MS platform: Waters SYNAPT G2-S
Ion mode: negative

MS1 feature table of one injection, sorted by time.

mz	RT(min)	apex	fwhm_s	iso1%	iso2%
226.965	7.02	1.5e2	12	-	-
792.855	7.04	1.8e2	14	-	-
367.136	7.06	3.8e2	5	-	-
344.873	7.06	2.5e2	9	-	-
195.913	7.06	1.8e2	23	-	-
263.878	7.07	7.1e2	3	-	-
228.160	7.07	7.0e2	4	-	-
491.257	7.07	6.3e2	7	-	-
379.920	7.07	2.8e2	32	-	-
160.976	7.09	2.3e2	12	-	-
176.950	7.09	2.1e2	5	-	-
436.878	7.09	1.7e2	13	-	-
242.872	7.09	1.6e2	22	-	-
489.245	7.11	5.9e2	3	-	-
512.851	7.11	3.1e2	17	-	-
314.872	7.11	2.4e2	18	-	-
196.905	7.11	1.4e2	5	-	-
102.035	7.12	5.1e2	5	-	-
300.903	7.12	3.3e2	46	-	-
502.892	7.12	2.3e2	8	-	-
166.277	7.12	2.0e2	6	-	-
234.872	7.12	1.9e2	11	-	-
376.882	7.12	1.8e2	10	-	-
515.896	7.12	1.7e2	9	-	-
223.915	7.14	7.0e2	7	-	-
361.891	7.14	6.6e2	5	-	-
169.971	7.14	6.5e2	6	-	-
164.971	7.14	5.6e2	5	-	-
166.332	7.14	4.4e2	5	-	-
166.341	7.14	3.6e2	5	-	-
434.892	7.14	3.1e2	6	-	-
341.142	7.14	2.6e2	40	-	-
480.847	7.14	2.4e2	12	-	-
311.908	7.14	2.4e2	5	-	-
277.991	7.14	1.9e2	5	-	-
290.949	7.17	4.6e2	7	-	-
385.939	7.17	3.8e2	29	-	-
214.912	7.17	3.1e2	23	-	-
216.944	7.17	2.4e2	8	-	-
454.925	7.17	1.7e2	11	-	-
552.869	7.17	1.6e2	10	-	-
308.890	7.17	1.5e2	12	-	-
311.933	7.19	2.8e2	8	-	-
580.837	7.19	2.7e2	24	-	-
604.868	7.19	2.4e2	9	-	-
184.951	7.19	2.0e2	8	-	-
468.894	7.19	1.8e2	13	-	-
183.971	7.20	3.5e2	10	-	-
796.830	7.20	2.4e2	12	-	-
241.106	7.20	2.4e2	6	-	-
372.900	7.20	2.4e2	31	-	-
87.009	7.20	2.3e2	15	-	-
244.887	7.20	2.2e2	17	-	-
498.826	7.20	2.0e2	11	-	-
226.965	7.20	1.5e2	8	-	-
366.929	7.22	4.7e2	8	-	-
442.893	7.22	4.7e2	9	-	-
308.100	7.22	4.1e2	13	-	-
437.251	7.22	2.9e2	4	-	-
344.875	7.22	2.8e2	4	-	-
435.236	7.22	2.0e2	6	-	-
160.892	7.22	2.0e2	39	-	-
86.976	7.24	3.3e2	7	-	-
267.872	7.24	2.4e2	12	-	-
230.956	7.24	1.6e2	13	-	-
182.976	7.26	3.4e2	11	-	-
440.890	7.26	3.2e2	21	-	-
328.903	7.26	3.1e2	50	-	-
322.894	7.26	2.8e2	31	-	-
137.025	7.26	2.4e2	34	-	-
254.917	7.26	2.1e2	16	-	-
192.929	7.26	1.9e2	27	-	-
558.882	7.26	1.8e2	8	-	-
468.854	7.26	1.6e2	9	-	-
397.857	7.26	1.6e2	11	-	-
265.874	7.27	7.2e2	16	-	-
209.081	7.27	6.8e2	11	-	-
232.915	7.27	3.6e2	26	-	-
323.218	7.27	2.7e2	11	-	-
410.858	7.27	2.4e2	22	-	-
367.157	7.29	3.8e2	6	-	-
534.874	7.29	3.7e2	21	-	-
235.100	7.29	3.6e2	11	-	-
326.903	7.29	2.9e2	15	-	-
550.834	7.29	1.9e2	8	-	-
502.906	7.29	1.6e2	9	-	-
89.025	7.31	3.4e2	15	-	-
521.913	7.31	3.2e2	20	-	-
318.951	7.31	2.7e2	17	-	-
279.127	7.31	2.2e2	31	-	-
216.944	7.31	2.1e2	11	-	-
596.850	7.31	1.6e2	18	-	-
589.897	7.31	1.5e2	12	-	-
433.221	7.32	7.0e2	6	-	-
324.897	7.32	3.2e2	8	-	-
524.891	7.32	3.1e2	14	-	-
176.930	7.32	2.5e2	11	-	-
352.857	7.32	1.9e2	27	-	-
444.889	7.32	1.9e2	7	-	-
420.905	7.32	1.8e2	9	-	-
196.921	7.32	1.6e2	7	-	-
208.960	7.35	3.3e2	13	-	-
602.827	7.35	2.8e2	9	-	-
407.849	7.35	2.0e2	19	-	-
317.879	7.35	1.6e2	11	-	-
246.074	7.35	1.3e2	10	-	-
313.147	7.37	4.1e2	10	-	-
392.884	7.37	2.6e2	25	-	-
256.236	7.37	2.3e2	33	-	-
515.893	7.37	1.8e2	11	-	-
243.948	7.37	1.6e2	8	-	-
559.247	7.39	8.6e2	4	-	-
311.131	7.39	5.8e2	17	-	-
342.873	7.39	3.4e2	7	-	-
284.267	7.39	3.0e2	25	-	-
136.936	7.39	3.0e2	6	-	-
396.890	7.39	2.7e2	14	-	-
388.912	7.39	2.4e2	17	-	-
528.857	7.39	1.8e2	13	-	-
656.881	7.40	5.2e2	10	-	-
185.119	7.40	2.9e2	9	-	-
171.103	7.40	2.2e2	10	-	-
336.852	7.40	1.5e2	8	-	-
218.983	7.42	2.9e2	15	-	-
196.024	7.42	2.4e2	26	-	-
324.136	7.42	2.3e2	17	-	-
86.977	7.42	2.1e2	25	-	-
129.976	7.42	2.1e2	22	-	-
790.815	7.42	1.9e2	20	-	-
602.863	7.42	1.6e2	25	-	-
565.194	7.44	6.8e2	4	-	-
467.210	7.44	2.8e2	11	-	-
128.035	7.44	1.6e2	9	-	-
118.966	7.44	1.4e2	19	-	-
724.871	7.46	2.3e2	13	-	-
160.977	7.46	1.9e2	17	-	-
754.806	7.46	1.8e2	10	-	-
358.936	7.46	1.5e2	8	-	-
279.614	7.49	6.3e2	20	-	-
417.210	7.49	5.7e2	11	-	-
311.168	7.49	5.1e2	6	-	-
225.149	7.49	3.9e2	7	-	-
518.869	7.51	6.7e2	26	-	-
322.893	7.51	2.8e2	10	-	-
135.971	7.51	2.3e2	20	-	-
400.866	7.51	1.8e2	11	-	-
250.964	7.54	3.3e2	11	-	-
222.960	7.54	3.0e2	9	-	-
344.874	7.54	2.8e2	30	-	-
428.899	7.54	2.7e2	35	-	-
430.837	7.54	2.4e2	25	-	-
324.897	7.54	1.9e2	11	-	-
146.939	7.54	1.6e2	9	-	-
586.852	7.55	4.3e2	23	-	-
289.617	7.55	4.2e2	11	-	-
240.912	7.55	3.3e2	20	-	-
311.933	7.55	2.1e2	6	-	-
184.877	7.55	2.0e2	6	-	-
230.956	7.55	1.4e2	8	-	-
134.960	7.55	1.3e2	5	-	-
308.917	7.57	3.2e2	14	-	-
480.280	7.57	2.0e2	12	-	-
161.894	7.57	1.8e2	7	-	-
260.916	7.57	1.7e2	12	-	-
398.901	7.59	2.9e2	28	-	-
360.973	7.59	2.6e2	15	-	-
265.149	7.59	2.3e2	8	-	-
369.172	7.59	1.6e2	10	-	-
423.273	7.61	5.0e2	4	-	-
208.961	7.61	3.6e2	23	-	-
254.907	7.61	3.1e2	36	-	-
397.220	7.61	2.5e2	10	-	-
376.906	7.61	2.4e2	4	-	-
398.886	7.62	2.6e2	8	-	-
279.127	7.62	2.5e2	6	-	-
602.832	7.62	2.2e2	7	-	-
351.250	7.62	1.6e2	14	-	-
468.895	7.62	1.3e2	8	-	-
240.870	7.64	3.5e2	30	-	-
289.885	7.64	2.2e2	34	-	-
176.929	7.64	2.1e2	7	-	-
528.856	7.64	1.8e2	20	-	-
431.228	7.67	6.4e2	4	-	-
256.237	7.67	1.9e2	10	-	-
525.197	7.67	1.9e2	13	-	-
246.074	7.69	2.7e2	9	-	-
536.885	7.69	2.5e2	21	-	-
404.841	7.69	2.2e2	21	-	-
601.228	7.69	2.0e2	9	-	-
177.904	7.69	1.6e2	12	-	-
135.971	7.72	3.5e2	12	-	-
323.151	7.72	3.2e2	11	-	-
223.101	7.74	5.1e2	10	-	-
332.846	7.74	3.0e2	8	-	-
466.856	7.74	2.7e2	8	-	-
281.626	7.74	2.6e2	10	-	-
280.116	7.74	2.6e2	6	-	-
309.104	7.74	1.9e2	5	-	-
369.172	7.74	1.7e2	6	-	-
226.877	7.74	1.5e2	5	-	-
